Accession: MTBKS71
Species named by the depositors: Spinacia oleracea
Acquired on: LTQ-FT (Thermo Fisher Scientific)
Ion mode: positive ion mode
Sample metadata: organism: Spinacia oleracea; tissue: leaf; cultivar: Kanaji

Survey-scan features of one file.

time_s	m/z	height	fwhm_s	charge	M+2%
1147	460.688	1.4e4	12	-	-
1147	830.332	1.4e4	7	-	-
1147	359.734	1.1e4	11	-	-
1147	1043.295	1.0e4	9	3	-
1147	678.366	9.6e3	11	-	-
1147	368.552	9.3e3	18	-	-
1147	309.998	8.8e3	15	-	-
1147	269.802	8.7e3	11	-	-
1147	269.804	7.7e3	11	-	-
1149	614.244	2.2e4	15	-	-
1149	552.821	2.1e4	13	-	-
1149	751.247	1.7e4	7	-	-
1149	594.898	1.6e4	7	-	-
1149	1105.614	1.5e4	16	-	-
1149	921.353	1.4e4	16	-	-
1149	803.227	1.3e4	7	-	-
1149	657.322	1.0e4	7	-	-
1149	743.369	1.0e4	12	-	-
1149	249.206	8.3e3	9	-	-
1151	789.731	1.7e4	30	-	-
1151	889.264	1.6e4	14	1	-
1152	420.187	2.1e4	8	-	-
1152	1081.397	1.9e4	8	3	-
1154	833.237	1.6e4	8	-	-
1156	695.277	2.1e4	8	-	-
1156	712.304	1.9e4	8	-	-
1156	789.716	1.1e4	26	-	-
1156	394.866	8.9e3	17	-	-
1156	460.675	6.8e3	15	-	-
1158	614.219	9.7e3	15	-	-
1158	1105.588	8.5e3	13	-	-
1160	308.001	9.5e3	19	-	-
1162	614.236	1.5e4	10	-	-
1162	502.557	1.0e4	28	-	-
1162	552.801	9.7e3	15	-	-
1162	460.680	9.1e3	36	-	-
1162	394.869	8.9e3	17	-	-
1162	425.243	8.7e3	28	-	-
1162	1024.046	8.0e3	10	3	-
1164	921.334	9.3e3	17	-	-
